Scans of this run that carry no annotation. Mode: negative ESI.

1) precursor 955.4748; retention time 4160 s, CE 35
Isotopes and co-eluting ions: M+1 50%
strong (>30%): 938.4709 912.3340 868.4217 850.4555 327.2300
medium (5-30%): 937.6068 894.4407 867.5698 849.1973 824.5339 696.3614 564.3416 563.2579 546.3195 545.3178 328.2642 310.1552 309.1666

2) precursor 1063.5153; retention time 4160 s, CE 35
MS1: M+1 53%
strong (>30%): 1045.2994 1001.4255 309.1283
medium (5-30%): 1027.3323 1019.2990 982.9469 933.2393 769.8371 667.2668 377.1099
weak (<5%): 1017.1987 1009.5752 939.5149 905.4287 887.8409 787.0743 732.4407 501.4037

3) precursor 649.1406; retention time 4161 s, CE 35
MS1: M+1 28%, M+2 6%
strong (>30%): 606.2160 415.1228 397.2263
medium (5-30%): 631.6747 605.4797 604.6338 603.9147 595.2452 486.8628 416.1747 398.1241 287.2365
weak (<5%): 632.5130 405.3265 305.2927 253.0942 251.2604 235.1625

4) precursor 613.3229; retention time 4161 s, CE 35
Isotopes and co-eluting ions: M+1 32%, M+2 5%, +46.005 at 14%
strong (>30%): 595.3384
medium (5-30%): 569.2258 447.2740 211.1011
weak (<5%): 593.0696 566.7167 551.4991 477.1053 441.4564 433.3782 419.1315 401.1704 359.3914 293.1931

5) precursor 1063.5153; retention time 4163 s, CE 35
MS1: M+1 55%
strong (>30%): 1046.4242 1002.4503 934.4851 309.2318
medium (5-30%): 1047.1764 1018.0856 1004.5293 1001.1432 984.1597 872.8762 863.4829 857.3585 840.6226 726.5364 667.8998 600.4026 588.4840 310.0996

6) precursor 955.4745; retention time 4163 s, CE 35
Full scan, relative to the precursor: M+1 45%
strong (>30%): 939.3360 869.5589 868.8224 851.5524
medium (5-30%): 913.5612 912.8274 895.2095 850.3727 825.5968 741.4921 565.3014 547.2639 546.3005 545.3506 329.1984 328.1205 327.2021 309.1895

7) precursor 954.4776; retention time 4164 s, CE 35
strong (>30%): 936.2796 867.3942 866.3571 849.3391 848.3637
medium (5-30%): 937.5054 911.3438 910.3547 824.3071 823.5658 792.2830 677.5751 571.1834 545.2566 544.2184 451.2726 327.2426 326.3230

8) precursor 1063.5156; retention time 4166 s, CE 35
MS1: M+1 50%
strong (>30%): 1046.1033 1028.4010 1002.5612 309.0992
medium (5-30%): 1046.8005 1020.2589 1001.9137 984.4058 916.0739 843.4534 824.9531 667.2837 359.1552 310.3252
weak (<5%): 766.4686 741.9521 714.1555 350.7715

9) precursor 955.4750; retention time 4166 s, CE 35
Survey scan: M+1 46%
strong (>30%): 939.3186 869.3977 851.3561
medium (5-30%): 913.7261 912.9949 849.4214 825.3597 590.3195 564.4273 547.4487 329.2711 328.2526 327.1341 311.1975
weak (<5%): 850.2463 697.3734 696.6245 277.1918

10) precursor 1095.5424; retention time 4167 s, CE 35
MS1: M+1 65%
strong (>30%): 1077.3721 1051.3949 1007.3431 989.4244
medium (5-30%): 1033.5707 990.2776 963.3392 933.4724 857.3154 751.2605 725.3513 707.3229 327.1532
weak (<5%): 1076.4215 1059.5554 1015.5190 945.2507 309.1285

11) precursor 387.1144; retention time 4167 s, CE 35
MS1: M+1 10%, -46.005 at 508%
strong (>30%): 341.1484 327.2138
medium (5-30%): 369.1912 345.2211 343.1899 183.0630
weak (<5%): 373.0670 370.2472 367.0751 342.3257 313.2551 303.2436 283.2768 209.0930 207.2048 160.9520 157.0262 140.8866

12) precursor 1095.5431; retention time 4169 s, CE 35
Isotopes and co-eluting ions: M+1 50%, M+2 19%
strong (>30%): 1077.3809 1007.4674 989.5577
medium (5-30%): 1051.4197 1033.4453 988.8914 963.3534 945.5636 857.1550 707.3073 327.2216
weak (<5%): 975.5221 851.5916 839.5597 813.4019 751.2449 725.4354 415.0945

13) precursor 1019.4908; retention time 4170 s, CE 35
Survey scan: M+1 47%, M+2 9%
strong (>30%): 957.5782 309.0832
medium (5-30%): 1001.3457 987.2332 983.3350 975.3662 897.6906 883.5695 861.3131 821.5707 747.0408 741.5453 519.0678 396.9636

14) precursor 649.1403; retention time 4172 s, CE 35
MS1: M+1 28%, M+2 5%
strong (>30%): 605.1985
weak (<5%): 631.0223 595.3065 589.3146 415.2211 397.1363

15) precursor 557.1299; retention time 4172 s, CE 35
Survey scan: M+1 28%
strong (>30%): 513.0761
weak (<5%): 539.3742 525.2832 511.1986 509.0462 471.2587 469.2943 349.0885

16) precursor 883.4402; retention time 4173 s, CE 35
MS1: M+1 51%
strong (>30%): 795.3512
medium (5-30%): 651.3096 563.2803 545.1689
weak (<5%): 865.4953 821.1876 797.4730 796.4131 777.1788 721.2949 634.5466 633.1454 546.1763 415.4247 353.2188 327.2275 309.2194

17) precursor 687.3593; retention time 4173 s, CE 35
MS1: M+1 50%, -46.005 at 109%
strong (>30%): 643.1276 641.3293
medium (5-30%): 669.4252 668.6898 666.9896 661.7016 654.8262 651.4042 618.7066 585.0671 569.5536 555.0029 539.3687 511.1769 437.4888 343.7779 287.3346 278.2221

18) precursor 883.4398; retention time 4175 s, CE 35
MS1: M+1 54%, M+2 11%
strong (>30%): 795.3348
medium (5-30%): 865.2059 651.2956 563.3438
weak (<5%): 839.5950 838.9174 796.2064 721.0710 633.3519 545.2759 527.3832 415.2494 353.2767

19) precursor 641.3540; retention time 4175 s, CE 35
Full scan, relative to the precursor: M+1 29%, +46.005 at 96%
strong (>30%): 623.4503
medium (5-30%): 597.2917 447.2130
weak (<5%): 605.3867 595.2648 576.3664 565.3040 559.1909 553.3280 550.8910 531.1552 429.3704 387.3397 311.0767 211.2109

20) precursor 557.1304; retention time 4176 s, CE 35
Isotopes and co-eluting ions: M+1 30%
strong (>30%): 513.0930
weak (<5%): 539.2607 537.0910 511.0808 499.0611 471.1948 469.2658 349.4006

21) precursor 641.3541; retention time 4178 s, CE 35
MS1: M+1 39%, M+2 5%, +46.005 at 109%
strong (>30%): 623.3184
medium (5-30%): 447.2222
weak (<5%): 639.7579 619.5016 605.4194 604.7464 597.3593 587.2527 583.6229 569.9733 545.4944 441.1700 433.0657 429.1053 387.3036 235.2012 211.1586

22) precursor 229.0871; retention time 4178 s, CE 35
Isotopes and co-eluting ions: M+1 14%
strong (>30%): 173.9658
weak (<5%): 213.9977 210.9821 201.1418 184.9545 183.1467

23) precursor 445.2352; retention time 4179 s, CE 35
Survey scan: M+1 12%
strong (>30%): 277.3323
weak (<5%): 427.4083 401.3980 399.3675 381.1037 185.0612 166.8907

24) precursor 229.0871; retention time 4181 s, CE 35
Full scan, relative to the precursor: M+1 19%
strong (>30%): 173.9802
weak (<5%): 214.1302 211.1536 184.9998 183.1489

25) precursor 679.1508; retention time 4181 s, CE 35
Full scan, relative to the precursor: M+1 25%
strong (>30%): 635.1882
medium (5-30%): 605.2219
weak (<5%): 661.4818 660.4314 642.7756 633.0953 631.7487 618.9267 598.3712 577.0069 571.6458 515.0504 504.8098 484.4495 465.4589 381.0046 249.3023 212.1041

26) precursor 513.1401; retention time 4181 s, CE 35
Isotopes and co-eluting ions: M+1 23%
strong (>30%): 469.1458 349.2273 163.0748
medium (5-30%): 495.0660 467.2653 453.3518 423.1856 291.2077
weak (<5%): 503.5210 495.8823 483.2639 471.0931 445.2791 433.1817 411.1326 329.2233 270.2927 265.1052

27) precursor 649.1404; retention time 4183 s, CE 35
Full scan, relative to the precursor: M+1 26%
strong (>30%): 607.2446 605.1211
medium (5-30%): 636.3358 633.3133 628.6993 615.2213 609.3475 606.1341 595.4355 589.5578 582.8769 571.5024 551.3856 517.9103 489.2739 475.5007 447.3022 305.2687

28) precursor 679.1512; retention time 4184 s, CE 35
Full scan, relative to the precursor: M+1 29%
strong (>30%): 635.1978
weak (<5%): 661.4271 638.2144 624.5927 623.4072 617.6962 603.3129 588.9833 563.2385 459.6724 445.4477 423.2094 349.2974 257.1544

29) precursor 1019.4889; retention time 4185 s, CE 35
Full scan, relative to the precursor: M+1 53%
strong (>30%): 309.1044
medium (5-30%): 1001.4590 982.2876 975.3016 973.9185 960.1064 947.7463 921.6946 843.3918 757.1144
weak (<5%): 1004.1787 901.4484 767.7081

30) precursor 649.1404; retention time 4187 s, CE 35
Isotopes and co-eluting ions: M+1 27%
strong (>30%): 607.3165 606.6392
medium (5-30%): 633.3640 632.5535 619.4044 614.5737 605.4943 596.2188 595.4068 589.6606 571.7813 563.3447 284.9753 248.9898
weak (<5%): 617.9822 562.5907 489.1569 299.2300

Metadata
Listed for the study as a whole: Petroselinum crispum, blank sample
Instrument: LTQ-FT (Thermo Fisher Scientific)
This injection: treatment: greenhouse grown, 15N labeled; cultivar: Paramount; tissue: shoot; organism: Petroselinum crispum
Project: LC-MS analysis of parsley
